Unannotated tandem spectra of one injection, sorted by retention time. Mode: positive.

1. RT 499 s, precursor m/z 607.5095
95.0812 5
119.0833 5
184.8812 4
219.0468 4
226.2172 100
227.2184 17
228.2248 3
229.0782 4
280.9020 5
299.2663 4
307.2530 7
320.9202 5
345.2763 7
346.2730 4
365.1441 4
429.3680 4
455.2435 3
471.2177 4
479.3994 5
541.7885 4
572.3285 4
607.5020 83

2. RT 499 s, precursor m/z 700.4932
95.0863 7
133.0855 7
155.1474 7
199.1733 18
227.2017 95
228.2042 44
229.2057 8
255.2330 17
256.2380 8
265.1322 7
271.2313 8
283.2595 9
310.2858 9
331.1742 10
345.2745 7
377.1989 8
437.2330 10
642.4348 7
661.4145 7
691.9678 15
692.4700 16
692.9670 14
694.9535 18
695.4708 7
696.5430 8
697.5366 16
698.5361 17
700.4865 100

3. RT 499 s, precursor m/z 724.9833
101.0620 6
133.0831 6
171.1369 9
183.1751 13
199.1720 7
227.2008 100
228.2054 29
239.1435 8
243.1145 12
255.2331 8
283.2638 16
355.2375 6
437.2364 6
683.9304 10
700.3975 10
713.9955 11
714.4807 10
714.9799 7
715.5029 9
716.4684 9
721.4589 6
721.5616 6
721.6874 6
722.3274 6
722.5015 73
722.5741 8
722.9979 48
724.9749 48

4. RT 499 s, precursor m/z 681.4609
95.0871 9
171.1357 11
199.1677 16
227.2010 100
228.2027 31
229.2016 10
255.2341 10
287.1605 10
359.7155 9
365.1309 11
374.8180 10
425.2992 12
456.8649 9
457.1667 13
576.0206 13
608.4242 11
661.6804 10
669.9510 17
670.9529 9
672.4408 14
672.9896 11
678.4711 49
678.9725 40
679.4761 14
681.4522 99

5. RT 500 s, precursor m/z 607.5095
93.0681 7
146.0841 8
165.1638 5
171.1374 8
199.1702 6
226.2163 100
227.1956 7
227.2202 27
255.2340 7
255.8941 7
299.2733 9
307.2605 8
327.2625 7
345.2787 6
432.7983 7
496.3983 7
604.9083 8
607.5034 89

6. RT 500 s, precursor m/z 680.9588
109.1018 11
115.0629 7
155.0707 7
201.0986 7
201.1804 6
227.1991 100
228.2001 11
261.1300 11
328.1154 7
331.1800 14
337.1038 7
368.2994 7
377.2933 7
381.2736 7
427.7177 7
556.3465 7
663.0775 8
663.4871 7
669.8627 8
669.9576 13
670.4630 17
670.9457 7
672.4366 11
672.9435 12
677.9140 8
678.0331 7
678.4720 34
678.9718 35

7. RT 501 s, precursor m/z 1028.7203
183.1769 5
199.1701 62
200.1719 11
223.0046 4
227.2009 71
228.2042 13
255.2331 16
283.2642 3
392.3746 6
412.2762 4
455.2429 4
503.1720 4
613.3433 4
752.3925 4
785.5022 5
872.2994 5
901.5777 5
957.2179 5
975.6918 5
983.7505 4
987.3412 5
1011.6660 11
1012.6780 4
1025.6654 3
1025.7213 4
1026.1726 4
1026.6425 5
1028.7112 100

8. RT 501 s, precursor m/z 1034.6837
161.1200 6
197.9786 5
199.1697 18
200.1747 6
201.1777 5
227.2019 18
228.2032 13
229.2061 8
271.2271 5
459.2906 6
619.4046 5
718.3376 6
789.8992 5
799.7585 5
816.8796 5
842.8060 5
856.0752 5
869.7588 6
980.4172 5
1009.2432 6
1030.0151 6
1030.7196 21
1031.7302 11
1032.1249 5
1032.7397 6
1033.0291 5
1033.0844 8
1034.6688 100

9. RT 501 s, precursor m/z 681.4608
165.1677 8
195.1244 8
199.1735 9
227.2006 100
228.2035 14
239.1467 8
255.2344 24
283.2630 11
309.2712 14
357.0585 8
365.1400 13
393.3874 8
463.2788 9
526.8304 9
531.7061 9
597.5377 11
600.7399 8
620.5531 9
658.3914 11
669.9537 22
670.4700 17
672.9363 15
675.1528 9
678.4113 9
678.4706 48
678.9764 37
679.4658 14
681.4514 47

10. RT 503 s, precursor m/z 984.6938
109.0611 3
111.0425 4
133.0870 3
135.0893 3
199.1693 73
200.1737 10
201.1776 4
227.2006 69
228.2043 13
229.2035 5
255.2246 3
307.2699 3
329.0597 4
337.9585 4
410.2764 3
433.1997 3
441.2939 3
449.3154 3
460.3009 3
499.2951 3
713.5923 3
738.6154 3
860.2219 4
869.4070 3
955.4472 3
967.6512 3
982.5937 7
984.6844 100

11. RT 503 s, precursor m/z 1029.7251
127.1115 8
171.1368 37
172.1436 7
199.1679 6
227.2019 24
228.2036 7
243.1200 6
255.2310 100
256.2398 18
309.2827 11
324.3378 7
397.0433 8
499.2560 10
503.2880 7
589.7292 7
661.4046 10
708.4553 7
992.6127 6
1011.6768 5
1015.1066 8
1025.1256 7
1025.6614 14
1026.1650 5
1027.1678 5
1027.6503 9
1028.1464 13
1029.7106 71

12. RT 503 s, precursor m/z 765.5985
123.1176 42
135.1194 44
227.1982 100
228.2155 48
243.1169 42
255.2363 42
283.2569 31
285.2708 42
309.2992 46
310.2879 44
311.2873 40
326.2239 46
337.1038 44
348.7634 48
367.3158 40
371.8756 42
401.9389 44
477.2999 35
483.0020 56
520.3205 46
523.4493 35
533.4221 40
707.4310 69
758.5073 42
758.8194 42
760.4852 52
762.4547 46
762.9705 35

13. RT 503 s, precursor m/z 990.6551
165.1600 6
196.9254 6
199.1688 18
200.1756 12
201.1776 10
205.0082 5
221.1364 5
227.1655 7
227.1998 8
228.1980 8
229.2020 5
265.2392 6
309.2739 7
499.2690 9
646.9127 7
789.4452 7
817.4985 7
818.4965 6
823.3442 5
985.1353 5
985.6896 8
985.7753 5
986.6970 23
987.0395 5
987.6555 7
987.7156 6
988.6922 16
990.6409 100

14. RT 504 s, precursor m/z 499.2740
111.0424 7
115.9646 7
125.9351 6
131.0665 7
142.9424 15
157.0252 9
199.1690 6
208.9150 8
209.8817 7
227.2053 9
270.8178 6
278.8730 6
397.3206 6
398.3712 7
415.1673 6
420.4035 8
421.3925 8
445.7863 8
497.2678 6
499.2676 100

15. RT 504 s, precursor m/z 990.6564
171.1434 36
185.1598 33
199.1727 33
227.2050 98
228.2002 38
241.2047 47
255.2318 53
256.2350 59
257.2346 58
281.2386 34
285.1699 34
289.1724 33
309.2727 58
392.3782 34
419.2404 36
431.2586 38
435.2602 39
499.2727 78
500.2639 34
817.4778 50
845.5518 34
875.3137 34
955.7968 44
985.6865 55
986.6891 100
988.2822 36
988.3821 34
989.1174 58

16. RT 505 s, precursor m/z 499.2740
142.9374 21
171.1329 5
172.1410 6
183.1848 5
226.2191 9
227.2149 6
254.2424 6
255.2320 9
271.9968 5
284.1778 4
287.2734 10
296.1479 5
297.2840 10
298.2854 5
315.3015 3
316.3050 5
375.2863 4
395.3229 5
420.4038 13
455.2385 5
458.1701 5
479.4539 9
480.4662 6
496.3864 5
497.4632 10
497.5369 5
499.2673 100

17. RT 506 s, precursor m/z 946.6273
151.0994 6
172.1488 7
199.1713 17
200.1735 5
227.2019 13
228.2031 6
309.2741 8
375.3449 14
392.3705 16
393.3785 14
397.3275 100
398.3329 23
472.3311 17
473.3313 12
474.3337 4
477.2856 42
478.2894 8
479.2819 5
499.2663 8
501.2779 9
773.4685 4
942.6715 13
943.6646 8
944.1660 4
944.6785 6
944.7361 7
944.9757 4
945.0988 4

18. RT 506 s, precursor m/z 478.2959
133.0894 2
397.3277 100
398.3315 20
399.3351 2
435.3540 2
475.4300 2

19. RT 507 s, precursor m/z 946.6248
133.0855 5
151.0957 13
199.1692 10
227.1999 14
228.1884 6
228.2097 9
255.2319 14
283.1792 5
283.2595 9
392.3708 27
393.3771 10
397.3283 75
397.3879 7
398.3328 19
415.2607 6
472.3318 21
477.2841 35
478.2817 7
479.2831 8
499.2638 10
519.4514 8
939.6370 6
940.1191 6
941.6713 10
942.6603 11
944.6741 7
944.7264 6
946.6146 100

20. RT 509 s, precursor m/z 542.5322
144.0797 9
182.0887 6
226.2195 39
227.2014 11
227.2314 7
228.2034 6
252.2381 6
254.2475 72
255.2475 14
256.2505 7
269.2528 19
270.2422 13
283.2629 6
285.2708 6
287.2691 10
297.2871 9
298.2771 16
299.2787 7
300.9402 7
396.3265 7
420.4007 16
479.4586 10
480.4620 10
496.4249 8
497.4694 100
498.4697 44
499.4774 14
539.8190 7

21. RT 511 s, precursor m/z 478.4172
99.1188 9
240.1500 11
256.2282 9
268.8584 8
313.3086 14
396.1643 9
397.3274 100
398.3331 49
399.3352 7
400.3501 8
432.7529 9
435.3624 9
458.1791 8
461.3844 16
462.3930 5
463.3864 7
476.3052 8
478.4106 21

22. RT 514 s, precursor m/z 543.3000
142.9380 17
144.9353 6
164.9327 6
227.1924 7
254.2430 6
415.8159 5
419.3704 4
420.3748 4
421.3764 5
439.3362 7
464.4293 25
465.4366 20
466.4464 5
540.4205 5
543.2936 100

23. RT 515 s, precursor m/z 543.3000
142.9376 8
249.1335 4
283.2675 4
419.3021 3
419.3773 8
420.3202 4
420.3691 5
440.3321 3
462.7056 4
464.4320 22
465.4379 13
466.4323 6
482.1286 4
540.4199 4
543.2925 100

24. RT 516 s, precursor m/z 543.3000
98.1099 4
104.9909 5
141.1169 4
142.9398 3
144.9322 4
158.9621 5
227.1977 4
243.1201 6
255.2395 5
412.7125 4
419.3738 8
421.3766 4
439.3417 3
462.5645 4
464.4294 19
465.4286 12
496.4074 4
515.1229 4
543.2924 100

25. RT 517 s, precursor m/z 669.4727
109.1067 4
111.0434 4
113.0677 4
133.0864 4
135.0384 4
155.0700 7
177.1163 5
183.1741 4
199.1721 4
227.2015 88
227.2413 4
228.2027 18
229.2109 4
255.2314 10
261.1300 4
268.8551 4
271.2237 4
283.2695 5
311.2863 4
367.1975 4
468.8454 4
481.2512 4
496.2653 4
619.4032 3
624.1374 4
642.7827 4
658.1768 4
669.4663 100

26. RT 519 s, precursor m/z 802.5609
113.0574 5
131.0722 5
133.0870 15
177.1118 6
211.2071 5
227.0036 4
227.2005 83
228.2055 8
230.2049 5
255.2323 74
256.2345 11
257.2389 4
283.2657 6
309.2767 6
311.2925 6
425.2864 5
507.2809 6
525.2866 4
543.3016 4
663.4282 4
735.4716 5
794.5456 5
796.5264 4
799.5404 4
800.1932 4
800.6771 4
800.8829 4
802.5529 100

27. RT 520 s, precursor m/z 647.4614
95.0832 5
107.0831 4
109.1028 4
131.0701 5
133.0849 8
134.0882 4
155.1474 5
165.1650 4
199.1702 23
201.1747 5
215.0224 5
227.2015 100
228.2054 26
245.2261 4
249.8398 4
255.2307 16
256.2287 5
284.2708 4
287.1499 5
328.2089 4
337.1060 6
378.9284 4
495.8401 5
547.2581 4
589.3522 4
638.9473 7
644.4520 4
645.4045 4

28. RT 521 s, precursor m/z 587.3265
142.9369 10
151.0297 5
195.0633 5
222.1414 5
226.2121 7
227.2041 6
228.2051 4
272.1283 5
287.2352 5
331.2587 5
419.3062 4
453.1712 4
463.3997 6
464.4017 6
508.3694 5
508.4577 28
509.4613 17
510.4635 7
527.7297 5
576.5697 5
583.8912 5
584.3889 5
584.4333 5
584.5038 7
584.8821 5
585.3246 5
585.5093 5
587.3193 100

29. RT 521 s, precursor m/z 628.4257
99.0455 2
111.0425 2
129.0600 2
133.0886 3
199.1685 9
200.1839 3
227.1996 100
228.2053 22
229.2058 4
255.2303 10
359.2993 3
501.3574 2
525.3984 3
526.3422 3
557.3647 3
586.6336 2
605.4367 2
624.8970 2
625.4414 46
625.7095 2
625.9406 50
626.4462 29
628.4172 42

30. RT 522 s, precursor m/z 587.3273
142.9386 13
144.9450 4
179.0540 4
186.9662 4
208.9096 4
221.1382 5
226.2185 10
227.2174 13
235.1972 4
239.0823 4
254.2472 12
255.2559 4
333.2640 4
355.3290 5
419.3089 6
419.7989 4
463.3965 10
484.3617 5
504.3549 4
507.3643 5
507.4225 8
508.4569 44
509.4616 9
583.5020 6
583.5659 4
584.5129 18
585.4252 8
587.3195 100

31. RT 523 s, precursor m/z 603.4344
109.0994 2
123.1177 3
133.0871 3
226.2216 2
227.2011 99
228.2035 12
255.2320 3
373.1756 2
524.4525 16
525.4509 5
557.3542 2
594.9117 4
601.2743 3
603.4266 100

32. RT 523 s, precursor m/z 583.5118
102.0559 7
165.1601 6
183.1743 10
225.2638 7
226.2174 80
227.2007 100
228.2025 24
253.1981 7
254.2481 40
255.2307 10
255.2537 13
278.1766 7
282.2750 7
283.2689 9
284.2671 8
299.1909 6
345.2722 8
369.7969 7
373.3113 6
467.3618 7
483.3658 9
501.3517 18
502.3586 10
507.4369 6
508.4504 7
521.2599 7
581.4167 12
583.5038 56

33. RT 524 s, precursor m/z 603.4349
95.0848 5
103.0403 5
133.0877 9
134.0929 5
135.0986 4
168.1115 5
177.1118 5
199.1692 19
227.1998 72
228.2007 14
239.1444 8
255.2305 34
256.2352 8
283.1759 7
305.1593 5
331.1838 5
357.3216 5
494.9378 5
507.4309 7
508.4327 5
521.3111 6
522.3253 5
524.4515 100
525.4537 24
526.4584 9
595.4081 6
595.9302 5
601.3751 5

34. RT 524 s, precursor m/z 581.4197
109.1019 3
111.0467 2
183.1742 3
199.1661 2
204.9030 2
226.2168 18
227.2006 100
227.2884 2
228.2043 20
254.2520 6
283.2598 6
284.2656 2
302.2835 2
326.3067 3
344.3172 3
481.8056 2
501.3508 3
502.3556 3
572.9000 3
573.4042 3
573.9111 4
579.4258 3
581.4121 57

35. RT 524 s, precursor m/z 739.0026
97.1003 6
109.0985 6
133.0860 13
199.1676 10
227.2001 74
228.2029 12
239.1529 8
243.1257 9
255.2317 100
256.2375 24
283.2635 15
309.2883 6
311.2952 8
353.2145 7
463.2531 6
631.3393 7
689.4732 6
727.9963 16
728.4974 18
729.0108 7
729.5040 6
730.4803 7
730.9815 8
733.2598 6
735.5139 6
736.5140 89
737.0146 83
737.4178 7

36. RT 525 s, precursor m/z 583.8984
95.0864 2
111.0451 3
133.0875 3
199.1697 6
225.1871 2
226.2170 14
227.2009 99
228.2035 20
254.2454 7
255.2295 10
256.2371 3
283.2628 6
344.3122 3
481.8098 3
501.3606 3
507.4270 10
573.4016 3
575.8779 3
580.0542 3
581.2686 2
581.4140 76
581.9180 62
583.8925 100

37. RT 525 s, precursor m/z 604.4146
117.0893 4
131.0666 5
171.1358 4
171.1565 5
199.1668 9
227.2011 44
229.2047 4
243.9453 5
255.2339 8
283.1090 4
283.1773 7
283.2717 4
320.7422 4
352.8185 4
364.7634 4
369.7890 4
507.4275 59
508.4287 26
509.4266 6
524.4516 100
524.5191 5
525.3255 4
525.4521 27
526.4564 12
527.4619 6
529.4025 21
545.9894 4
547.0444 4

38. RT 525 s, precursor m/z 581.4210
109.0999 4
127.1451 2
131.0757 2
133.0839 4
137.1351 2
187.0612 3
199.1701 7
226.2159 11
227.1996 100
228.2051 20
229.2063 6
229.2318 2
254.2469 6
255.2326 7
283.2652 3
326.3087 4
344.3204 3
474.5495 3
503.2478 2
503.3443 3
529.3503 2
531.3943 2
573.3964 4
575.3777 3
578.4377 2
579.4250 3
581.4142 81

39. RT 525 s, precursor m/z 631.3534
127.1473 7
142.9358 6
171.1357 6
173.1599 4
195.0617 6
227.2024 5
237.0652 4
239.0807 6
243.1572 4
331.1620 4
395.3179 4
415.6700 4
511.3971 8
512.3909 4
527.3937 5
551.3938 5
552.3847 8
552.4789 27
553.4975 4
554.5068 4
573.3851 4
574.4186 4
581.9041 4
626.9683 4
627.8049 5
627.9225 5
628.9161 6
631.3464 100

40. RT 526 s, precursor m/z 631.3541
142.9360 3
160.9509 2
221.0730 5
227.2015 6
228.2065 5
237.0789 3
243.1155 4
265.1017 4
419.3165 3
420.3323 2
463.3411 3
483.3603 3
507.4352 3
508.4491 3
511.3976 11
512.3982 3
551.4529 3
552.4855 24
552.5518 3
553.4883 7
579.9281 3
581.3007 3
582.4011 3
584.3878 4
628.4133 4
628.4722 3
629.4579 4
631.3463 100

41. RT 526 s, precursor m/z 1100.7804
200.1720 2
227.2005 100
228.2046 16
255.2310 3
283.2629 5
631.3447 3
1100.7661 42

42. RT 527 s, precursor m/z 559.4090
133.0864 3
190.7749 3
199.1697 6
225.2040 2
227.2002 100
228.2043 16
240.2301 3
255.2300 3
276.2532 2
387.2637 2
409.2541 2
463.3831 2
464.3962 4
480.4300 5
481.4359 6
513.3803 2
550.8749 5
551.3995 3
551.8922 3
554.3506 3
556.4345 2
556.8015 3

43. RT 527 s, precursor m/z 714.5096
109.1068 10
111.0424 12
133.0874 16
137.0626 13
199.0917 14
227.2002 74
228.2046 24
229.2107 14
255.2317 78
256.2356 22
291.1334 10
311.2928 14
375.1978 19
479.3734 10
529.4117 14
573.4260 19
589.4046 17
601.3782 10
617.4649 15
631.3524 28
679.4109 10
697.3521 10
705.9858 21
706.9875 14
708.4658 19
711.5305 14
711.7665 11
714.4989 100

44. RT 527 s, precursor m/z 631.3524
111.0445 3
133.0872 3
142.9350 6
158.9745 3
195.0598 4
199.0991 3
227.1977 4
239.0853 3
239.2389 3
243.1222 4
278.2626 3
375.2783 3
439.3360 3
508.4315 4
511.3958 6
512.4109 6
527.3809 4
528.3875 3
551.4485 7
552.4811 30
553.4874 14
564.8762 3
579.9189 4
581.9089 6
582.4016 5
584.3767 4
628.4592 3
631.3453 100

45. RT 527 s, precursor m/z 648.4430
98.9842 5
227.1974 7
239.1529 5
244.9834 5
254.8393 6
255.2294 9
262.0497 5
266.1757 6
269.2823 5
283.1792 5
313.3015 5
327.1990 9
359.1766 6
551.4430 36
552.4558 9
565.3445 11
568.4785 100
569.2981 5
569.4816 49
570.4855 12
571.4888 6
573.4352 34
596.4106 5
601.4521 11
601.9599 6
640.4410 5
642.4501 6
645.8655 6

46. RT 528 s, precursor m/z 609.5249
224.1877 3
226.2161 100
227.2195 21
228.2203 2
270.2456 2
283.2581 2
309.2793 9
311.2777 4
342.2776 3
345.2729 3
487.3284 3
508.4223 4
511.4381 2
527.4575 4
529.4072 97
530.4104 27
530.5925 2
531.4160 5
532.4167 3
551.3868 3
551.8818 2
557.4255 2
559.8863 8
562.3604 3
606.4020 5
606.9229 2
607.4390 4
609.5184 76

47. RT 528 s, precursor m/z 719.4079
133.0899 4
171.1369 7
227.2002 25
228.2026 6
239.0877 4
255.2323 15
256.2349 8
283.2617 16
285.2700 6
310.2824 4
311.2931 4
312.2923 4
351.2032 4
388.2542 4
437.2389 4
512.4090 4
555.4136 5
590.4228 5
596.5102 14
599.4479 18
600.4575 8
617.4545 4
632.3480 4
708.4677 17
708.9703 8
716.9763 8
717.4746 9
719.3975 100

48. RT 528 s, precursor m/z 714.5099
133.0864 8
177.1133 10
199.1743 10
227.2015 59
228.2015 15
239.2358 10
255.2316 53
256.2367 16
283.2599 13
284.2676 9
309.2745 13
310.2894 9
413.2617 7
573.4382 10
574.4247 10
617.4617 36
618.4613 16
633.4518 16
697.4152 9
705.9935 27
706.4927 15
706.9964 9
708.4550 10
708.9625 15
709.4695 8
711.4398 8
712.1218 8
714.5001 100

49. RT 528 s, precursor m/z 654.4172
171.1383 2
227.1992 4
227.2224 3
255.2203 5
287.1475 3
312.2853 2
315.3282 2
328.3243 2
477.8163 3
529.4069 27
530.4125 14
531.4188 2
556.4355 3
568.4885 3
569.4784 3
573.4342 100
574.4393 33
574.5424 2
575.4379 14
593.3702 3
595.4209 3
595.8912 3
604.4123 4
604.9083 3
605.9356 3
606.3859 4
607.9585 3
650.4012 2

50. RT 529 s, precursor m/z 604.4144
133.0890 7
177.1118 11
199.1708 7
226.2169 39
227.2007 42
228.2042 13
255.2245 6
271.1092 7
283.1794 6
283.2624 11
290.8451 6
357.3345 7
507.4272 59
508.4319 25
524.4512 100
525.4523 32
526.4618 16
529.4048 18
538.3604 7
541.8535 8
548.9079 8
549.4200 8
551.9006 6
557.4183 18
559.8917 8
562.8981 7
563.1623 7
586.9081 7

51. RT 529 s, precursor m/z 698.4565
171.1279 7
227.2012 14
228.2065 5
255.2324 10
284.2684 4
285.2708 4
287.1442 6
311.2979 6
325.0794 4
326.1485 4
389.4147 4
438.2919 5
556.4169 4
565.2733 4
573.4333 100
574.4346 22
575.4430 17
605.7057 4
617.4610 64
618.4659 28
619.4514 7
686.9445 6
687.4306 4
689.4337 4
694.9656 11
695.4788 4
695.9632 6
698.4495 14

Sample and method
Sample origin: Homo sapiens
MS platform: maXis
Study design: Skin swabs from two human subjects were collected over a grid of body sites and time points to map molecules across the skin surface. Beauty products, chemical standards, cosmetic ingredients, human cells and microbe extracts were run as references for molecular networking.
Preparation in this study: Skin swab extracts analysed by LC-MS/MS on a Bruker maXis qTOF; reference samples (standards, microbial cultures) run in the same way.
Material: skin swab
Title: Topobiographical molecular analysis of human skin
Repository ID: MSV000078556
